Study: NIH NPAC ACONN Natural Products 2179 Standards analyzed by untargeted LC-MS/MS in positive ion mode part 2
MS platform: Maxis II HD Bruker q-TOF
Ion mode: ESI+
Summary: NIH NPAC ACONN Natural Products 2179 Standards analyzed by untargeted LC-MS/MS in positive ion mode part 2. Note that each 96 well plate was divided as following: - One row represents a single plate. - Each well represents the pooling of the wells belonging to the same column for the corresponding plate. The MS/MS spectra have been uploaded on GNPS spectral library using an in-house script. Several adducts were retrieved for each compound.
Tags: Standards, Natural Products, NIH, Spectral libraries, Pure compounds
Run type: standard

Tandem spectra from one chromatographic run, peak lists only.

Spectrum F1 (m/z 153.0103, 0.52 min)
mz,intensity
141.0169,22
140.9807,18
123.0075,15
118.0164,14
110.0186,20
109.0126,16
104.9947,13
101.0131,23
97.0075,100
78.9963,32

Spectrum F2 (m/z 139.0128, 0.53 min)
mz,intensity
126.9958,6
122.9679,18
118.0173,9
115.0214,6
108.9887,8
100.9970,6
97.0075,100
88.9922,22
79.0191,11
78.9967,39

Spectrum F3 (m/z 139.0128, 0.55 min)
mz,intensity
127.0037,5
125.9571,4
122.9688,18
118.0164,8
109.0113,7
104.9641,4
97.0068,100
88.9929,9
86.9936,8
78.9960,32

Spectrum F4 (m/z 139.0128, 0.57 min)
mz,intensity
122.9679,16
120.9895,5
118.0169,11
109.0107,8
97.9953,7
97.0071,100
88.9910,9
87.9972,5
79.0215,8
78.9969,31

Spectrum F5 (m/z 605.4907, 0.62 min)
mz,intensity
575.4897,12
546.4933,10
545.9866,20
545.4892,100
247.9277,8
170.9584,99
155.9342,15
152.9468,34
150.9473,8
137.9232,13

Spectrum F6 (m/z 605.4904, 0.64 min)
mz,intensity
575.4932,22
566.4825,15
545.9892,14
545.4887,88
536.4863,13
321.9314,12
188.9673,21
170.9576,100
155.9331,17
152.9474,47

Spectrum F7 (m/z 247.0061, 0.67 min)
mz,intensity
187.0015,82
186.9284,69
171.9027,42
168.9911,23
168.9190,30
159.0064,100
153.8963,21
143.9826,33
143.0125,61
125.0005,15

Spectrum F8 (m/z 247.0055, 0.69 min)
mz,intensity
187.0018,67
186.9291,33
171.9045,42
168.9932,15
168.9178,21
159.0070,100
153.8955,21
143.9840,23
143.0107,28
140.9969,18

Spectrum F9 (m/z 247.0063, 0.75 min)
mz,intensity
189.9172,19
187.0018,65
186.9279,55
171.9032,28
168.9908,32
168.9158,18
159.0071,100
143.9825,45
143.0119,74
90.9028,21

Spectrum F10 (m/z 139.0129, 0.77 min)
mz,intensity
124.9823,7
122.9693,11
118.0166,7
115.0174,7
109.0095,7
104.9609,14
97.0073,100
88.9926,20
79.0196,11
78.9965,60

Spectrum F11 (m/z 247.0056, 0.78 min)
mz,intensity
187.0019,45
186.9268,54
171.9049,29
168.9936,19
168.9178,16
159.0075,100
153.8946,22
143.9837,18
143.0122,35
125.0016,22

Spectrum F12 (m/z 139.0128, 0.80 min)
mz,intensity
125.9596,7
123.9782,8
122.9687,11
118.0154,6
109.0137,9
104.9584,8
100.0086,6
97.0071,100
79.0194,8
78.9953,38

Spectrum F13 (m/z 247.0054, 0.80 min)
mz,intensity
187.0025,75
186.9282,62
171.9034,30
168.9900,46
168.9176,30
159.0069,100
153.8929,21
143.9835,45
143.0117,36
125.0005,38

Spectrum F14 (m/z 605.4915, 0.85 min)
mz,intensity
575.4891,21
566.4892,15
545.9889,30
545.4876,100
247.9292,11
188.9687,24
170.9593,93
168.9631,9
155.9352,36
152.9471,39

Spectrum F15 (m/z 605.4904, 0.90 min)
mz,intensity
575.4839,29
566.9717,11
566.4851,12
545.9971,12
545.4890,100
321.9271,15
188.9694,22
170.9577,97
155.9348,18
152.9463,37

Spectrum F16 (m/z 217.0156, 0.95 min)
mz,intensity
174.9835,16
159.0060,10
157.0129,100
147.9987,12
141.9853,11
106.0164,14
97.0055,57
95.0104,43
79.0213,10
78.9958,35

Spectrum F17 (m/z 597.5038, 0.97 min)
mz,intensity
537.5031,14
528.9991,15
528.4960,100
519.9943,7
519.4936,20
451.9677,7
451.5010,18
442.4934,6
433.9596,7
188.9724,7

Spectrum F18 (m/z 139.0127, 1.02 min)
mz,intensity
123.9767,4
122.9698,16
108.9904,12
105.9767,4
104.0161,5
101.9961,4
100.9937,6
97.0076,100
79.0216,6
78.9968,36

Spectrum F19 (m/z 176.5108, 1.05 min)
mz,intensity
146.0070,17
125.0105,20
118.0008,5
116.0061,32
105.0126,5
104.0140,52
96.0012,16
95.0090,100
86.9940,13
86.0033,28

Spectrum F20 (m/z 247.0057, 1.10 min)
mz,intensity
187.0016,89
186.9273,78
171.9041,73
168.9913,59
168.9168,36
159.0063,100
153.8942,45
143.9846,27
143.0115,73
125.0040,36

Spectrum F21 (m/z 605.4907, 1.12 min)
mz,intensity
575.4915,14
545.9855,24
545.4900,100
536.4765,15
188.9684,15
173.9442,18
170.9578,97
155.9350,18
152.9465,26
137.9233,15

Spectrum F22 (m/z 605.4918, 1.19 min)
mz,intensity
575.4888,27
545.9888,23
545.4902,72
527.4794,12
188.9666,15
172.9564,12
170.9579,100
168.9607,20
155.9326,12
152.9461,48

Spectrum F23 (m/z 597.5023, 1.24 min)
mz,intensity
565.9615,11
545.9699,16
537.5070,8
528.9975,14
528.4976,100
519.4905,28
498.5028,11
438.8684,9
170.9618,11
154.9862,8

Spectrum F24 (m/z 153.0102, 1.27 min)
mz,intensity
141.0165,20
140.9792,23
123.0070,15
122.9678,12
118.0165,12
109.0127,14
104.9947,17
101.0114,12
97.0071,100
78.9972,50

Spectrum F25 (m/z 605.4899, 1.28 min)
mz,intensity
575.4877,14
566.4859,15
565.9651,16
545.9838,23
545.4877,68
321.9342,13
188.9671,22
170.9567,100
155.9348,27
152.9478,66

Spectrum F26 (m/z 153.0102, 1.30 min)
mz,intensity
141.0154,32
140.9795,16
123.0065,22
110.0199,22
108.9887,15
104.9942,18
101.0145,17
97.0072,100
79.0206,21
78.9962,32

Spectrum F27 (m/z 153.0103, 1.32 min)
mz,intensity
141.9884,17
141.0162,28
140.9805,34
123.0091,16
122.9684,18
110.0168,20
108.9886,23
101.0121,22
97.0084,100
78.9960,37

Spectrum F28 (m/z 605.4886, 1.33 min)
mz,intensity
575.4995,15
566.4803,14
565.9600,14
545.9879,23
545.4867,96
489.4853,9
188.9648,11
170.9581,100
155.9328,7
152.9472,28

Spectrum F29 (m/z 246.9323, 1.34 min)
mz,intensity
189.9146,17
187.0032,61
186.9286,42
171.9036,39
168.9925,41
168.9181,23
159.0067,100
143.9836,17
143.0127,29
90.9031,19

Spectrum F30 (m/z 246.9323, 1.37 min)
mz,intensity
189.9143,18
187.0014,59
186.9280,60
171.9053,37
168.9913,22
168.9169,13
159.0074,100
153.8930,32
143.9832,32
143.0116,39

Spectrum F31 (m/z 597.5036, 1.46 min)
mz,intensity
565.9802,8
538.0067,7
529.0016,19
528.4977,100
519.4891,15
498.4975,8
433.4851,8
247.9261,9
152.9463,8
136.9732,11

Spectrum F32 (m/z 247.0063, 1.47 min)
mz,intensity
187.0028,85
186.9273,78
171.9046,64
168.9909,51
168.9169,37
159.0069,100
153.8954,46
143.9837,48
143.0124,51
90.9050,25

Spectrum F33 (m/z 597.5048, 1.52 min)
mz,intensity
565.9658,16
545.9584,17
528.9954,32
528.7164,14
528.4999,100
519.6972,15
519.4911,20
498.4875,10
442.4901,15
136.9803,18

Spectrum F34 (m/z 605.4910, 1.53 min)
mz,intensity
576.4918,13
575.4850,19
566.4855,15
545.9931,13
545.4880,70
321.9257,13
188.9700,30
170.9583,100
155.9325,15
152.9462,59

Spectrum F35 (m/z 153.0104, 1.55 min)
mz,intensity
141.9890,19
141.0181,25
140.9793,46
118.0148,20
110.0190,23
109.0107,29
104.9945,24
101.0127,30
97.0081,100
78.9976,43

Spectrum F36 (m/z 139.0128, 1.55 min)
mz,intensity
122.9692,12
118.0167,9
99.0056,12
98.9893,9
97.0073,100
95.0102,10
90.9802,10
88.9950,17
79.0193,16
78.9965,73

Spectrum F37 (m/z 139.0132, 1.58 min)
mz,intensity
125.9583,5
122.9692,22
108.9834,6
104.9598,13
99.0019,9
97.0067,100
88.9928,6
79.0199,14
78.9964,31
72.9091,6

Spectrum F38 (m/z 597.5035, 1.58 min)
mz,intensity
565.9580,9
545.4906,11
537.5055,7
528.9995,17
528.4962,100
519.4902,18
507.4957,8
442.4621,7
154.9765,6
95.0104,6

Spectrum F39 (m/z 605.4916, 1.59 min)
mz,intensity
575.5010,11
565.9651,17
545.9838,17
545.4902,99
247.9332,12
172.9534,14
170.9576,100
168.9648,14
155.9376,19
152.9471,58

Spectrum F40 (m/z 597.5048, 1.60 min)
mz,intensity
538.0029,13
537.5009,42
529.4978,14
529.0042,26
528.4971,100
519.4878,43
507.4991,15
498.4958,17
433.9463,23
395.4882,15

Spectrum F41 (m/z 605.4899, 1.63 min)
mz,intensity
575.4906,21
546.4891,13
545.9924,20
545.4870,100
247.9341,16
188.9639,9
170.9568,96
155.9353,40
152.9472,55
137.9222,14

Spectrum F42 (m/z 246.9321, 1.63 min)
mz,intensity
187.0017,56
186.9284,100
171.9037,54
168.9186,36
159.0067,100
153.8925,26
143.9814,33
143.0130,30
140.9973,25
90.9025,29

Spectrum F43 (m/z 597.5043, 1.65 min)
mz,intensity
565.9572,13
545.9517,9
537.4984,21
528.9966,15
528.4969,100
520.5027,10
519.9860,9
519.4940,15
507.4987,11
498.5003,15

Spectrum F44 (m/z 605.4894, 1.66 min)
mz,intensity
575.4981,18
566.4868,10
545.4927,70
536.4834,10
236.9621,12
188.9674,17
173.9426,13
170.9582,100
155.9340,14
152.9493,53

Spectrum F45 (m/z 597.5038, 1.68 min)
mz,intensity
545.9577,10
538.0018,13
528.9983,17
528.4955,100
519.4944,33
508.0073,7
451.4997,9
433.9533,7
247.9326,9
154.9845,9

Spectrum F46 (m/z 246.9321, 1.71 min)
mz,intensity
187.0023,55
186.9289,81
171.9056,75
168.9904,36
159.0060,100
153.8943,30
143.9828,33
143.0135,47
140.9958,24
125.0022,27

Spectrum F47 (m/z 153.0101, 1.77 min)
mz,intensity
141.9888,9
141.0171,21
140.9781,18
123.0079,14
118.0161,7
109.0091,8
104.9942,12
101.0132,15
97.0079,100
78.9964,47

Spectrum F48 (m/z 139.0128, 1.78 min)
mz,intensity
124.9622,7
122.9698,7
108.9911,9
104.9560,9
99.0032,9
97.0075,100
95.9999,6
88.9912,13
79.0177,10
78.9962,15

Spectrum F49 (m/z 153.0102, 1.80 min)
mz,intensity
141.9875,11
141.0167,31
140.9810,34
123.0074,27
109.0107,11
108.9902,12
104.9973,20
101.0146,13
97.0076,100
78.9968,33

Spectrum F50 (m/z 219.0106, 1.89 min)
mz,intensity
219.0083,7
159.0079,100
158.9543,20
157.0145,5
144.9722,6
143.9820,19
143.9314,7
140.9984,14
97.0072,7
78.9976,5

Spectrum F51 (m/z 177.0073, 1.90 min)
mz,intensity
118.0008,10
117.0034,13
116.0068,20
108.9958,8
105.0131,10
104.0144,45
96.0062,26
95.0087,100
87.0000,9
86.0028,19

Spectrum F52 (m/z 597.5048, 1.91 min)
mz,intensity
565.9774,9
537.4984,20
528.9974,25
528.4956,100
519.4943,34
507.4998,14
498.4861,10
451.4954,11
154.9856,8
136.9752,17

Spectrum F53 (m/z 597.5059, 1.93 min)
mz,intensity
545.9567,9
537.5035,13
528.9962,19
528.4987,100
519.9963,14
519.4946,19
507.5028,14
498.5010,11
154.9870,13
136.9737,11

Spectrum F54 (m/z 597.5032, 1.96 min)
mz,intensity
565.9645,11
545.9647,7
537.5012,12
529.4995,12
528.9969,10
528.4938,100
519.4862,25
451.4884,11
442.4865,12
172.9973,7

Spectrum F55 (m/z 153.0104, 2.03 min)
mz,intensity
141.9891,28
141.0144,26
140.9772,45
123.0086,16
110.0184,23
108.9890,19
101.0116,13
97.0073,100
90.9794,15
78.9965,45

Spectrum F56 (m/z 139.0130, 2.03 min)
mz,intensity
124.9610,9
123.9787,10
118.0169,6
106.0122,7
100.9949,13
97.0067,100
95.0093,7
88.9920,6
79.0196,12
78.9957,36

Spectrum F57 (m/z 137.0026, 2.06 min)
mz,intensity
125.0076,12
116.0056,17
104.0135,69
102.9553,13
95.9990,89
95.0088,100
87.9265,11
86.9916,85
86.0074,11
77.9877,31

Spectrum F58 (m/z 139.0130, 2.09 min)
mz,intensity
120.9897,8
118.0146,7
108.9915,10
101.0007,6
97.0066,100
95.9977,8
92.9825,14
86.9938,17
79.0181,8
78.9954,31

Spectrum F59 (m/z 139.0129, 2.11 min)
mz,intensity
122.9615,6
108.9903,5
104.9579,8
99.0094,5
97.0081,100
95.9991,5
95.0108,5
92.9903,12
78.9950,31
76.9611,6

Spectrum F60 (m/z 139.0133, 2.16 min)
mz,intensity
124.9701,10
122.9682,15
118.0181,9
109.0092,7
97.0078,100
95.9898,7
92.9914,7
90.9771,6
79.0199,6
78.9966,31

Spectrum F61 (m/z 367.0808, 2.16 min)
mz,intensity
329.0458,15
305.0518,14
289.0743,14
289.0210,13
247.0865,15
148.0493,19
147.0442,100
134.9787,15
119.0486,29
91.0537,27

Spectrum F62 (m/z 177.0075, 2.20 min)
mz,intensity
125.0090,13
117.0032,19
116.0063,22
105.0130,20
104.0141,64
97.0054,12
96.0050,33
95.0091,100
86.9926,18
86.0029,37

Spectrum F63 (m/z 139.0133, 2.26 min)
mz,intensity
123.9766,16
122.9696,15
118.0179,10
109.0101,9
104.9581,19
101.0051,16
97.0072,100
88.9914,20
79.0204,20
78.9946,16

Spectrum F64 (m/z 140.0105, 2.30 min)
mz,intensity
124.9636,35
110.0064,12
109.9791,8
109.9607,11
109.0185,13
107.9996,10
99.0037,57
97.0069,100
88.9872,7
78.9974,17

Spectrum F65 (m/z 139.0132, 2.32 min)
mz,intensity
123.9775,10
120.9861,7
115.0201,10
104.9570,21
99.0033,12
97.0078,100
88.9896,17
86.9916,13
79.0198,15
78.9929,18

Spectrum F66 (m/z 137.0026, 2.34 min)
mz,intensity
125.0117,11
116.0055,28
104.0150,37
97.0050,8
95.9984,100
95.0096,99
86.9933,99
86.0038,33
77.9879,18
70.9807,7

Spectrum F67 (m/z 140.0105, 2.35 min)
mz,intensity
125.9717,24
123.9748,10
117.0169,30
106.9535,9
104.9998,11
104.0152,9
99.0027,79
97.0070,100
88.9941,15
78.9970,73

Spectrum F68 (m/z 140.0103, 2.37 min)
mz,intensity
124.9618,25
110.1107,16
110.0091,14
106.9268,13
99.0030,65
97.0076,100
88.9809,13
80.9919,22
79.0204,14
78.9966,73

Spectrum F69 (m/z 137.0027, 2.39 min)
mz,intensity
125.0124,13
116.0074,10
104.0136,42
95.9989,74
95.0092,100
87.9285,10
86.9928,72
86.0034,16
78.9834,9
77.9878,24

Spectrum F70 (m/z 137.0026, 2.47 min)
mz,intensity
125.0103,9
116.9969,9
116.0054,19
104.0140,86
97.0026,12
95.9985,100
95.0095,74
86.9928,74
86.0017,26
77.9865,16

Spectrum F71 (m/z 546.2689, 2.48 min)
mz,intensity
546.2735,21
529.2623,37
528.2635,100
426.1938,9
394.1720,9
230.0892,10
169.1067,9
148.0773,42
129.0720,9
119.0505,12

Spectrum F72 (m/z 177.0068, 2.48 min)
mz,intensity
125.0106,10
118.0008,8
117.0029,9
116.0054,27
108.9930,8
104.0138,47
96.0048,38
95.0092,100
86.9931,19
86.0028,27

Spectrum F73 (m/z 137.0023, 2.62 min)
mz,intensity
125.0098,6
120.9602,6
116.0052,14
104.0150,44
97.0002,5
95.9981,59
95.0092,100
86.9925,69
86.0035,15
77.9880,33

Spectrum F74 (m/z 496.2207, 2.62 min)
mz,intensity
496.2234,100
361.1927,6
211.1470,7
199.1136,6
169.0901,7
153.0765,6
143.0852,7
137.0618,7
136.0618,83
109.0680,7

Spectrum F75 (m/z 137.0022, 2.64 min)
mz,intensity
116.0057,17
104.0146,57
97.0055,16
95.9988,100
95.0092,90
87.9976,13
86.9926,62
86.0033,42
77.9878,25
76.9978,10

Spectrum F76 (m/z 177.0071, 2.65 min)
mz,intensity
147.0070,12
125.0106,20
117.0040,16
116.0052,25
104.0142,47
97.0043,11
96.0041,30
95.0095,100
87.0013,14
86.0032,23

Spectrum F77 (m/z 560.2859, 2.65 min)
mz,intensity
560.2852,10
529.2631,22
528.2623,100
482.2376,7
426.1911,10
412.1786,10
185.0934,8
148.0761,48
129.0714,10
121.0643,12

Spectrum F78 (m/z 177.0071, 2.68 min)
mz,intensity
125.0113,11
117.9988,13
117.0033,17
116.0049,17
105.0111,9
104.0145,44
96.0055,28
95.0091,100
86.9966,16
86.0027,20

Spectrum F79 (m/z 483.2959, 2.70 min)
mz,intensity
367.1567,52
285.2243,77
267.2098,100
201.1641,50
185.1345,70
173.1329,87
159.1159,52
145.1021,53
119.0844,68
109.1009,52

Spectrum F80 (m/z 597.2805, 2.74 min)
mz,intensity
597.2825,100
551.2760,21
466.2058,24
410.2214,26
364.1394,12
332.1145,15
188.0710,32
146.0605,56
144.0808,52
128.0685,19

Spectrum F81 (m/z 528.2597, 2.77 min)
mz,intensity
528.2619,72
482.2545,37
450.2474,47
433.2228,100
432.2396,48
426.1898,23
380.1830,24
178.0862,30
132.0803,95
107.0500,28

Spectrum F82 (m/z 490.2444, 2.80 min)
mz,intensity
490.2466,100
445.2419,6
444.2376,34
386.2375,2
362.1978,3
129.0773,3
128.0711,80
100.0753,32
82.0644,5
70.0641,2

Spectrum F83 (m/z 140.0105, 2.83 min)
mz,intensity
127.9542,20
126.9831,21
124.9661,12
110.0076,17
108.9700,13
104.9958,19
99.0039,100
97.0071,99
78.9940,28
78.9590,12

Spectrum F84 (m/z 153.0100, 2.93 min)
mz,intensity
141.9861,30
141.0171,36
140.9806,43
139.0025,25
123.0114,44
101.0133,76
97.0082,100
79.0214,26
78.9962,57
74.9295,30

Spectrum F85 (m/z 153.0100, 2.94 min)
mz,intensity
141.9873,19
141.0163,9
140.9788,26
123.0062,17
110.0190,24
97.0078,100
90.9454,10
79.0189,13
78.9971,21
74.9297,11

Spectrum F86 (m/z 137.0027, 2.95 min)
mz,intensity
125.0107,13
116.0076,6
104.0146,66
95.9981,91
95.0089,100
87.9957,5
86.9925,83
86.0034,21
77.9869,15
76.9963,6

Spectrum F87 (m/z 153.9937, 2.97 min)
mz,intensity
150.9535,11
141.0145,35
140.9730,14
118.0196,13
110.0171,15
97.0036,18
90.9052,15
79.0208,100
78.9967,40
72.9390,27

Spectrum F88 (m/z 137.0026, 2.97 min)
mz,intensity
116.0065,12
104.0129,36
102.9542,6
99.0040,5
95.9984,77
95.0095,100
89.0015,3
86.9923,76
86.0027,18
77.9881,32

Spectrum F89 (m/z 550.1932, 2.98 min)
mz,intensity
490.1757,49
458.1431,66
440.1243,48
398.1263,38
380.1154,81
366.0967,100
338.1029,58
322.1114,67
320.0923,68
192.0660,51

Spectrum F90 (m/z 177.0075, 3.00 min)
mz,intensity
147.0059,12
118.0011,12
117.0033,13
116.0061,26
105.0123,14
104.0140,37
96.0059,41
95.0090,100
87.0004,20
86.0037,27

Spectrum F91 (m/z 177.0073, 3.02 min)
mz,intensity
146.0079,14
125.0119,16
117.0031,12
116.0052,33
105.0118,16
104.0145,75
96.0058,32
95.0091,100
86.9978,17
86.0025,36

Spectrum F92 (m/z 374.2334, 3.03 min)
mz,intensity
374.2321,100
174.1344,9
149.0842,11
148.0749,17
124.0785,10
121.0993,6
121.0632,10
120.0808,8
109.1083,7
98.9752,9

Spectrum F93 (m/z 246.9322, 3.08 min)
mz,intensity
189.9144,25
187.0017,58
186.9280,100
171.9048,49
168.9175,35
159.0074,85
153.8941,32
143.0127,32
140.9977,30
90.9029,33

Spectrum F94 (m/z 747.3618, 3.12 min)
mz,intensity
480.2700,11
479.2683,45
318.2143,17
317.2134,100
271.2032,26
253.1958,12
161.1361,7
145.0855,22
109.1018,8
95.0490,7

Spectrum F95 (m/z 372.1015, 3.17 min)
mz,intensity
234.9515,34
152.9887,79
146.0091,43
145.0677,30
134.9798,63
126.0101,27
125.0121,84
116.0074,100
95.0107,33
79.0218,54

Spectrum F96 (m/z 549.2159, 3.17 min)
mz,intensity
532.2949,39
501.2646,8
500.2670,29
472.2667,11
458.2520,8
444.2361,11
352.2305,8
81.0263,9
80.0212,17
79.0203,100

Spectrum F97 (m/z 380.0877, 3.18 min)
mz,intensity
225.0951,17
168.9599,46
152.9660,22
152.9268,20
150.9506,34
144.9869,20
134.9540,28
123.9907,100
114.9874,17
79.0205,36

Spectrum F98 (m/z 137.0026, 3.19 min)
mz,intensity
125.0127,9
116.0056,7
104.0140,47
97.0034,7
95.9980,64
95.0086,72
87.9935,11
86.9924,100
86.0035,24
77.9844,13

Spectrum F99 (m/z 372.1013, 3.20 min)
mz,intensity
294.1028,33
191.1442,36
190.9646,27
160.0779,31
150.9567,29
148.0761,100
143.0832,34
123.1166,28
122.0607,31
121.0628,46

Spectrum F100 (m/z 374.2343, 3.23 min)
mz,intensity
374.2331,100
306.0783,12
266.1214,13
235.1001,11
234.9574,13
214.1306,13
148.0624,11
135.0656,11
129.0696,12
121.0616,32

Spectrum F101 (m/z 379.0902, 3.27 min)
mz,intensity
261.0748,36
236.0807,42
181.0576,35
161.1343,36
161.0605,47
146.0062,65
134.9964,42
125.0114,100
116.0041,47
79.0227,64

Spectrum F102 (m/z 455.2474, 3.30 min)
mz,intensity
378.2384,14
377.2350,100
299.2018,29
173.1335,9
161.1339,18
133.1026,9
119.0866,9
109.1013,11
105.0691,11
79.0208,90

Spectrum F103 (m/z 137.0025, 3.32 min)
mz,intensity
125.0109,9
116.0077,13
104.0152,54
97.0020,16
95.9975,93
95.0096,100
86.9934,60
86.0027,25
77.9888,34
76.9994,9

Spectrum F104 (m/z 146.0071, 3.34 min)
mz,intensity
135.9234,24
134.9187,39
116.9099,25
104.0146,23
96.0000,100
95.0098,63
88.9624,13
86.9933,44
86.0030,18
72.9332,13

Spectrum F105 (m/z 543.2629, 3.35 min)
mz,intensity
466.2526,10
465.2510,35
434.2310,17
433.2230,100
331.1877,21
313.1794,14
285.1823,15
267.1764,10
159.1197,12
79.0208,66

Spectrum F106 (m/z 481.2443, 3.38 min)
mz,intensity
368.1561,19
367.1599,100
279.1056,18
249.1830,13
195.1164,22
183.1194,16
179.0777,16
161.0663,16
145.1035,14
131.0868,26

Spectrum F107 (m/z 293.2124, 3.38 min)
mz,intensity
281.1435,93
263.1320,80
172.9850,96
169.1089,63
157.9679,58
146.9970,56
128.9860,56
107.0489,68
91.0550,88
79.0202,100

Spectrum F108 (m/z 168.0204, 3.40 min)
mz,intensity
138.9903,23
138.0191,63
111.0044,17
110.0115,12
109.0061,29
108.0170,75
101.9968,75
101.0006,33
100.0018,100
92.9936,24

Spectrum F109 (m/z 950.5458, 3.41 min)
mz,intensity
484.2887,19
467.2679,73
436.2452,23
435.2388,100
407.2425,18
375.2173,25
357.2054,18
347.2220,20
315.1929,47
297.1860,31

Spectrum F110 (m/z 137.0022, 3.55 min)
mz,intensity
116.0040,22
105.0079,6
104.0145,50
97.0033,8
95.9991,64
95.0088,100
87.9990,16
86.9930,75
86.0037,36
77.9874,11

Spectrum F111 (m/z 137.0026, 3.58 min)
mz,intensity
120.9601,5
116.0066,23
108.0169,6
104.0136,53
95.9988,76
95.0093,100
86.9924,52
86.0035,49
79.0021,7
77.9856,20

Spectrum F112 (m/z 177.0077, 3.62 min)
mz,intensity
147.0061,14
125.0116,14
117.0055,20
116.0054,19
105.0126,17
104.0140,58
97.0022,14
96.0074,21
95.0092,100
86.0033,22

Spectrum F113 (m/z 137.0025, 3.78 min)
mz,intensity
125.0114,10
116.0055,13
104.0140,47
97.0032,8
95.9993,70
95.0088,100
87.9265,5
86.9926,59
86.0015,31
77.9885,19

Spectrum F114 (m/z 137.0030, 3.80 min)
mz,intensity
116.0065,14
104.0149,38
95.9988,68
95.0092,100
88.0004,12
87.9274,10
86.9926,81
86.0021,32
77.9888,33
76.9972,11

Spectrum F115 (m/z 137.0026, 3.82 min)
mz,intensity
116.9997,6
116.0057,13
108.0140,9
104.0145,95
95.9990,45
95.0096,100
87.9289,9
86.9926,91
85.9894,8
77.9865,14

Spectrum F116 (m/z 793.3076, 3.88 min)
mz,intensity
656.2839,27
655.2791,100
355.1920,25
337.1785,10
313.1822,19
295.1714,30
277.1597,11
267.1732,28
249.1652,12
105.0329,72

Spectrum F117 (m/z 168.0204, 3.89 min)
mz,intensity
138.0184,30
111.0035,53
110.0103,31
109.0058,24
108.0180,80
101.9983,51
101.0062,28
100.0007,100
92.9900,34
87.0205,17

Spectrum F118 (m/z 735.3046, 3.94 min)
mz,intensity
597.2717,31
376.2500,39
300.2024,35
299.1988,100
297.1867,25
281.1899,16
215.1459,17
203.1077,26
189.1226,19
105.0352,48
